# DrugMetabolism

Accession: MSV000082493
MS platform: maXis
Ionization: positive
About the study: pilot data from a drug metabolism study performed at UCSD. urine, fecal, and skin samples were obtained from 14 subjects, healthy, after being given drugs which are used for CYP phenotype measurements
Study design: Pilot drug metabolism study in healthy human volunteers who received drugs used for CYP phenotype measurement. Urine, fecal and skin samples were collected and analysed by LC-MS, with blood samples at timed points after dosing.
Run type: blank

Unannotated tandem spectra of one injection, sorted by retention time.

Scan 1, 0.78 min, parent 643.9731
strong (>30%): 427.0581 132.9882 366.8517 546.9739 494.7981 605.7259 428.9155 508.7347 507.7855 614.8942

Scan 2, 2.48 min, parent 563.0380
strong (>30%): 293.0133
medium (5-30%): 294.0133 311.0226 314.9923 317.9853 504.9611 327.9872 359.9333
weak (<5%): 369.9907 488.8837 292.9338 494.9386 428.9407 480.9227 390.0304 432.9501 312.0228 271.0386

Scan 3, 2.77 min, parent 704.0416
strong (>30%): 644.0051
medium (5-30%): 645.0189 643.9471 511.8212 646.0025 480.8204 542.8996 598.7960 276.1652 662.8529 584.7368 166.8873 459.9029 468.0443 540.9148
weak (<5%): 383.9165 416.9674 646.4612

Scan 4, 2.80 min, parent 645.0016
strong (>30%): 471.5360 432.8531 434.9059 298.8994 518.8390 645.0108 450.7961 525.6418 433.3986 580.8381 582.8472 613.9497 643.0239 475.0824 584.9087 616.8442 296.0204

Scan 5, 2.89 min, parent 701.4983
strong (>30%): 644.0145 701.4935
medium (5-30%): 645.0156 512.7879 622.7308 365.9532 605.3077 448.8323 459.7549 584.8826 435.1291 504.7843 345.9163 548.0114 596.8560 594.9848 386.9581 665.8490

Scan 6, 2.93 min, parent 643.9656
strong (>30%): 526.9200 466.7440 135.0000 338.8857 515.8812 191.1049 396.8761 416.8434 290.8942 323.0173 478.7567 286.8722 506.1979 585.7133 384.9156 522.8758 545.9678

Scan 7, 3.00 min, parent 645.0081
strong (>30%): 645.0117 641.8684 143.0884 396.9865 416.8881 380.9108 463.0121 594.8559 329.0125 426.9156 512.9162 599.8195 482.8187 584.9833 80.9463 532.6780 542.7792 553.1334

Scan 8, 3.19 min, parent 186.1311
strong (>30%): 163.1151
medium (5-30%): 145.1033 127.0929 181.1239 106.0391 75.0253 120.9831 114.9680 128.9505 164.1218 128.0939
weak (<5%): 162.9956

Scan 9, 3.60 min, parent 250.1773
strong (>30%): 250.1759
medium (5-30%): 147.0021 112.9732
weak (<5%): 78.9389

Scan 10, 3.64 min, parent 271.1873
strong (>30%): 271.1869
medium (5-30%): 135.0046 118.9930 238.9017 263.8977 120.9545 196.9008 268.9143 253.1755

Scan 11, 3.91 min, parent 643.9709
strong (>30%): 370.9348 591.0443 558.0275 270.9682 545.2631 574.8879 426.8457 135.0021 363.0170 504.8583 324.9233 219.9788 478.8056 523.8318 337.1053 498.8461 582.7714 387.8694

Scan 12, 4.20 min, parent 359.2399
strong (>30%): 359.2413
medium (5-30%): 327.1784 310.8799 133.0303 186.8264 301.1266 244.9633

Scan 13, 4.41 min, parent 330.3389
strong (>30%): 330.3400
medium (5-30%): 276.9833 249.8182 184.9544 109.0999 151.0764
weak (<5%): 228.9339

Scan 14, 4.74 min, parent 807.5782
strong (>30%): 184.0734
medium (5-30%): 807.5700
weak (<5%): 429.8061 183.8745 218.9148 351.2041 119.0866 143.1772 563.9902 804.5535 495.3114 671.9041 185.0761 326.9117 496.3273 480.8985 621.8323 568.3395

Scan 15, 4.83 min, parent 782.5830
strong (>30%): 184.0736
medium (5-30%): 499.5046 125.0011 654.5972 483.9713 185.0431 475.7830 544.2282 551.0583 297.9901 322.9136 368.2020 542.4944 762.9518
weak (<5%): 284.8101 345.7658 434.2865 541.7463

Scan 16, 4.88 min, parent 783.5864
strong (>30%): 184.0731
medium (5-30%): 783.5873 781.5632
weak (<5%): 185.0830 317.1740 644.5613 648.7105 676.8421 301.1791 343.2262 358.7624 237.0047 644.0358 691.7639 780.5505 474.2892 524.7868 286.9081

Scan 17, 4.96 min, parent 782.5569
strong (>30%): 184.0739
medium (5-30%): 725.5496
weak (<5%): 185.0714 470.7137 405.6827 166.0621 378.9223 761.5711 734.9619 332.8305 477.1524 582.2006 768.6609 189.9906 630.9426 350.2353 640.5320 762.0646

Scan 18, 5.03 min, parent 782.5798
strong (>30%): 184.0723
medium (5-30%): 185.0737
weak (<5%): 437.1897 572.6183 370.8340 721.7437 780.5636 695.1863 598.0109 98.9852 779.7478 689.0731 174.1367 124.9986 211.1485 562.4658 780.6650 287.7931

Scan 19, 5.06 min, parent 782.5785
strong (>30%): 184.0716
medium (5-30%): 782.5695 185.0805
weak (<5%): 780.5542 187.0694 658.7949 631.0678 779.9686 387.2910 507.8506 496.3344 130.0380 542.0914 86.0966 549.0500 284.1329 550.9462 436.4106

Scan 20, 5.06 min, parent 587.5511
strong (>30%): 587.5462
medium (5-30%): 405.3616 425.7470 216.9953 425.3239 505.7752 241.2553 154.0119 192.9937 502.2967 322.8900 550.8122 456.1177 534.2084 298.8196 224.9728 548.6879 363.9525

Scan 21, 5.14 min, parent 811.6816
strong (>30%): 184.0723
medium (5-30%): 808.5741 185.0717 809.5863 807.5917
weak (<5%): 184.1062 135.0046 529.3765 809.5409 363.2990 125.0033 645.3517 807.5286 744.6692 745.9893 807.7977 726.9495 745.6519

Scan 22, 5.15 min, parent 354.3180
strong (>30%): 331.2995 354.3191 332.3101
medium (5-30%): 313.2886 184.0744 95.0865 75.0272 131.0889 338.3352 338.1772 349.2981 99.0632 234.8931 85.0468 241.8573 163.1097 76.0341 111.0629

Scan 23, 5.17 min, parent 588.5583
strong (>30%): 579.8842 425.3002 434.0394 341.8837 308.7668 586.5372 548.5452 257.1541 498.8190 502.3255 549.1633 454.8284

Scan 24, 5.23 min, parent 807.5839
strong (>30%): 184.0723
medium (5-30%): 804.5549 185.0772
weak (<5%): 124.9990 805.5560 621.4896

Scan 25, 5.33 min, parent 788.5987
strong (>30%): 184.0721
medium (5-30%): 784.5733 785.6672 185.0755 785.5832
weak (<5%): 786.6617 621.9775 120.9627 459.9167 476.8606 786.5886 410.7558 617.7960 620.8923 506.2648 186.0505

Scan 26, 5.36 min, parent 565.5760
strong (>30%): 565.5750 282.2784 327.3331 310.3058 299.3026
medium (5-30%): 309.3260 311.3141 281.2810 297.2615 332.2919 327.9388 501.3297 308.9054 557.7730 182.8946 524.9138 284.2894 209.9100

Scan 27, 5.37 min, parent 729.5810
strong (>30%): 184.0728 729.5814 726.5745
medium (5-30%): 184.1022 337.2754 185.0797 667.4869 666.4980 543.4930 208.9587 368.8205 107.9680 616.3263 542.4738 685.4330 589.4538 646.4238 708.5228

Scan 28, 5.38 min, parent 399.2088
strong (>30%): 399.2108
medium (5-30%): 173.0260 380.3161 292.9381 77.0064 351.8080 115.9622 141.0382 353.8530 370.2268 397.2513 321.3174 213.0590 256.2629 283.2501 202.9122 184.8871 379.3122

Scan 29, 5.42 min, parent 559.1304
strong (>30%): 559.1337
medium (5-30%): 223.0625 287.0054 373.0995 357.0702 276.8619 80.9489
weak (<5%): 493.3462 557.4352 207.0276 225.0607 514.1932 298.7997 359.0600 441.2543 557.2505 556.3199 277.1407

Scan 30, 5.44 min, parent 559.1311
strong (>30%): 559.1285 301.2083
medium (5-30%): 223.0650 557.3077 478.3191 411.2657
weak (<5%): 433.2794 514.9031 148.0508 556.2962 372.0989 358.0671 511.3543 302.2082 165.8769 519.2560 557.4027 283.2706

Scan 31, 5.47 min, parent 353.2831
strong (>30%): 331.3041 313.2923
medium (5-30%): 332.3013 77.0057 131.0869 117.0735 314.2982 349.3139 75.0277 101.0424 295.2823 85.1027 184.0700 113.0796 264.2664 97.0999 99.0622 79.0200

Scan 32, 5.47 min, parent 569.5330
strong (>30%): 569.5399 566.5616 311.3127 283.2807
medium (5-30%): 310.3125 551.5182 567.5693 567.3158 566.6265 274.8843 293.1610 311.0266 193.9866 525.3033 478.3379 309.3293 400.9441 282.2927

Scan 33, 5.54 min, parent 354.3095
strong (>30%): 331.2993 131.0881 295.2800 77.0054 313.2968
medium (5-30%): 127.0948 117.0733 349.3113 83.0883 99.0688 114.0803 332.3001 335.9355 173.1373 157.1225 121.0648 231.2142 101.0792

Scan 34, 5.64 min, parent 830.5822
strong (>30%): 184.0729 830.5753
medium (5-30%): 771.4915 647.5150 828.5463 772.4847 649.6274 648.4926 711.1951 774.5452 242.9190 401.2018 477.6797 86.0967 267.9974 646.5002 107.9658 515.2693

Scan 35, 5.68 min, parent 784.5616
strong (>30%): 184.0724 782.5704
medium (5-30%): 185.0764

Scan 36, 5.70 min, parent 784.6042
strong (>30%): 184.0726 782.5718
medium (5-30%): 185.0753

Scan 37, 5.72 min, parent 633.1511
strong (>30%): 633.1458 373.0973
medium (5-30%): 355.0699 225.0571 358.9895 224.0663 299.0606 356.3667 208.9008 266.0189 631.4380 402.7296 242.8435 356.0663 543.4758 629.5704 468.7791 623.8119

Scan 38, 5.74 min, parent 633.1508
strong (>30%): 633.1509
medium (5-30%): 356.0783
weak (<5%): 373.0963 371.0982 374.1008 362.0346 431.0871 224.0605 357.0681 208.0376 372.1061 355.0787 358.0668 445.1240 335.1858 631.3995 280.8322 435.9649

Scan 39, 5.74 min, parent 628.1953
strong (>30%): 355.0664 371.1025 223.0621 356.0691 445.1275
medium (5-30%): 285.0083 357.0671 372.0984 374.0899 358.0888 373.0918 224.0633 225.0580 268.9726 446.1412 431.0919 429.0833 535.0621

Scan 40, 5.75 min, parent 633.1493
strong (>30%): 633.1505
medium (5-30%): 373.1023 372.0978 371.1078
weak (<5%): 374.1017 223.0604 355.0680 287.0057 224.0611 361.0284 356.0747 82.9313 447.1212 267.9923 487.7289 630.5005 382.1463 473.3307

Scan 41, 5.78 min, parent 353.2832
strong (>30%): 331.2998
medium (5-30%): 313.2910 349.3186 311.2698 147.0717 151.0704 295.2804 351.2218 75.0271 131.0848 181.8127 148.1006 158.9650 351.1852 102.0372 163.1107 329.0586 138.9762

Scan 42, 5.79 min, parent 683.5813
strong (>30%): 353.2846 354.2840
medium (5-30%): 681.5677 681.4801 355.2903 515.4169 351.3293 227.0860 220.0981 353.0833 548.3484 643.6132 477.3492 524.1187 543.4824 644.5936 666.3790 680.4299

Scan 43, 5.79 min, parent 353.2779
strong (>30%): 331.3027 353.2790
medium (5-30%): 313.2874 332.3038 147.0823 145.1026 113.0761 129.0782 295.1801 125.1301 97.0471 242.8475 149.1025 294.8675 163.0724 123.1196 283.1692 296.3131

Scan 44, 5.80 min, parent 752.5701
strong (>30%): 361.2723 392.2922
medium (5-30%): 611.5472 362.2730 612.5421 184.0742 393.2970 203.1808 484.2779 294.3114 135.1154 269.2255 330.2967 576.9857 684.1108
weak (<5%): 498.8815 710.3898 199.1458

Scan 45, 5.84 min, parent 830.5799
strong (>30%): 830.5702 184.0740 771.5071
medium (5-30%): 828.5520 772.4850 647.5048 646.4980 677.0024 648.5101 306.9867 331.3057 747.0175 306.9580 275.0558 389.2878 415.1968 770.4913 827.5923

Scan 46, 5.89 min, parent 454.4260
strong (>30%): 436.4181 437.4185 166.1237 184.1329
medium (5-30%): 138.1272 270.3172 284.8172 413.2725 121.0988 268.3063 414.2683 339.3297 437.0393 79.0533 155.1741 381.7764 410.8290 408.4148

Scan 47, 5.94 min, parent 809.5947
strong (>30%): 184.0727
medium (5-30%): 809.5896 185.0741
weak (<5%): 805.5610 806.5614 807.5711

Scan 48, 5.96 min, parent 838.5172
strong (>30%): 184.0719 780.5470 835.6038
medium (5-30%): 185.0733 834.6162 781.5483 597.4891 721.4766 722.4871 836.5925 378.4034 503.3459 286.9797 124.9954 270.8684 342.7667 576.4954 605.5373

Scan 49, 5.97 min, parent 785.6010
strong (>30%): 184.0726
medium (5-30%): 782.5686 783.5760
weak (<5%): 185.0757 781.5528

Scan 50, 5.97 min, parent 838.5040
strong (>30%): 184.0714 781.5493 185.0755 780.5657 835.6196
medium (5-30%): 834.5842 146.9807 722.4702 297.1335 305.9915 583.5056 726.6108 781.5026 577.5050 196.8663 651.5259 575.5102 80.9468

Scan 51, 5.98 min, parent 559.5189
strong (>30%): 559.5222
medium (5-30%): 447.1140 453.3848 237.1539 151.0756 557.5008 292.7748 553.3254 322.8030 418.7566 342.7715 250.1049 282.2869 282.8154 82.9468 270.9593 343.7764 500.6855

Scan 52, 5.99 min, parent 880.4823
strong (>30%): 880.4803 305.9815
medium (5-30%): 307.9868 615.3503 454.8791 760.2411 285.0014 828.5684 830.9966 624.2289 651.2134 318.9015 534.9531 719.4759 399.7332 162.9579 303.9802 493.9438

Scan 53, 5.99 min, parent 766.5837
strong (>30%): 184.0725
medium (5-30%): 627.5373 628.5375 164.0093 647.5480 120.9668 629.5532 625.5195 548.8894 625.4386 647.7186 260.9367 536.7307 626.5886 335.1818 681.3148 762.5811 322.8325

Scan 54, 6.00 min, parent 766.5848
strong (>30%): 184.0716
medium (5-30%): 185.0752 625.5135 627.5424 164.0128 763.5804 165.0111 163.0735 560.5350 628.5475 514.0504
weak (<5%): 216.9234 500.4024 101.0722 184.8888 263.1907 311.0797 617.7445

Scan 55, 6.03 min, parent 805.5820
strong (>30%): 184.0729
weak (<5%): 146.9820 622.4818 621.4837 185.0765

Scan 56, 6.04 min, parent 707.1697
strong (>30%): 707.1708 184.0747
medium (5-30%): 430.0880 185.0767 371.0867 431.0895
weak (<5%): 356.0685 357.0670 373.0889 686.5812 285.0078 269.8426 342.0173 283.0537 225.0426 224.0979 372.1128 679.5281

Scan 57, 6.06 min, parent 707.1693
strong (>30%): 707.1698
medium (5-30%): 184.0724
weak (<5%): 357.0594 300.0573 373.1057 372.1017 224.0614 359.0237 703.5890 431.0890 433.0630 447.1240 299.0817 703.5176 311.3049 355.0674 356.0738 664.3925

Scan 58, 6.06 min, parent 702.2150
strong (>30%): 355.0688 371.0998 223.0631 184.0731 429.0896 445.1160 359.0234
medium (5-30%): 356.0677 281.0507 373.1074 357.0700 297.0848 430.0888 299.0580 224.0607 283.0422 364.2575 447.1121

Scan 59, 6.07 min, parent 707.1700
strong (>30%): 707.1670
medium (5-30%): 184.0723 225.0531 357.0784 281.0524
weak (<5%): 343.0200 447.1096 167.0515 704.5801 207.0325 373.1046 356.0770 283.0634 664.4760 137.1198 267.1594 375.1068 369.7943

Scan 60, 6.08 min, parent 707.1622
strong (>30%): 707.1690 184.0724
medium (5-30%): 343.0237 185.0708 229.9066 340.2900 356.0662 170.0224 223.0657
weak (<5%): 454.8664 425.9029 578.5967 705.6025 327.7770 375.1801 475.1325 300.0668 364.2616

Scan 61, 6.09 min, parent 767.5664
strong (>30%): 184.0717
medium (5-30%): 767.5624 185.0716 230.2531 627.5037
weak (<5%): 341.3038 628.5372 629.5397 723.4948 758.5655 337.2043 527.3348 177.1649 315.0427 164.0076 352.8452 468.8323 372.9728

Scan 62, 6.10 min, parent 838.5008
strong (>30%): 780.5435 721.4796 184.0705 838.5109 781.5505
medium (5-30%): 722.4762 597.4968 598.4902 836.6244 549.6538 835.6107 834.5886 202.0379 789.0606 165.1639 760.5225 339.2812 663.4171

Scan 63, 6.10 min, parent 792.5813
strong (>30%): 184.0737
medium (5-30%): 792.5753 790.5660 789.6138 729.4988 651.5356
weak (<5%): 781.5437 789.5668 188.0836 790.6283 788.6114 597.4777 784.5749 86.0968 162.9524 112.1205 146.9821 306.8139

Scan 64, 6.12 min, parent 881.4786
strong (>30%): 305.9787 881.4769
medium (5-30%): 307.9810 306.9814 226.0115 184.0727 246.9033 593.2231 878.4833 879.4724 879.5386 759.6071 647.5526 860.5261 282.9442 478.3229 722.4566 349.8624

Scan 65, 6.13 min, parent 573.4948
strong (>30%): 573.4991
medium (5-30%): 208.9172 421.2846 186.0316 251.1145 328.9298 358.1469 365.7777 435.2651 256.8269 533.1218 534.9291 236.2446 349.0738 404.8994 431.6950 570.5723 80.9477

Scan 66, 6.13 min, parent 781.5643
strong (>30%): 184.0722
medium (5-30%): 781.5582 721.4760 597.4796 146.9812 185.0766 575.5019 598.4858 722.4802
weak (<5%): 186.0782 599.4881 388.2995 576.4964 723.4858

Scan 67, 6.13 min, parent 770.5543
strong (>30%): 184.0717
medium (5-30%): 767.5771 766.5873 629.5491 768.5522 185.0790 628.5363 491.8164 120.9687 98.9817 191.9431 544.6459 129.0667 140.0659 245.9461 758.5801 186.0811 262.8089

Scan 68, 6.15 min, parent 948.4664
strong (>30%): 780.5555 781.5563
medium (5-30%): 721.4848 184.0726 597.4805 722.4812 948.4692 782.5541 873.7694 946.4998 871.6544 597.8852 146.9840 341.8109 281.0147 632.8090 279.1161 788.2279

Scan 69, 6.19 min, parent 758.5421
strong (>30%): 184.0726
medium (5-30%): 185.0763

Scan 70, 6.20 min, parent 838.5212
strong (>30%): 780.5493 184.0730 721.4727 781.5492 838.5198 834.6136 782.5588
medium (5-30%): 185.0759 598.4973 575.5074 834.6687 592.6060 597.4895 476.3038 835.5865 511.3580 162.0428 615.5984

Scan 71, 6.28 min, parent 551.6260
strong (>30%): 551.6327
medium (5-30%): 298.3433 453.1935 507.1384 290.8367 361.4131 385.1941 284.8964 363.7949 381.1769 138.9032 371.1299 424.2503
weak (<5%): 200.0778 300.8052 301.1083 535.4658 549.4713

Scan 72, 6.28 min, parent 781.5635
strong (>30%): 184.0722
medium (5-30%): 781.5558 721.4775 597.4841 146.9816
weak (<5%): 575.4974 722.4762 598.4941 124.9995 185.0694

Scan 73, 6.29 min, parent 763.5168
strong (>30%): 184.0726
medium (5-30%): 759.5736 760.5765 185.0759 186.0781
weak (<5%): 101.0718 761.5881 184.0236

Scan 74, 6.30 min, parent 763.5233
strong (>30%): 184.0729
medium (5-30%): 759.5771 760.5771 185.0771 761.5823 101.0720
weak (<5%): 186.0800
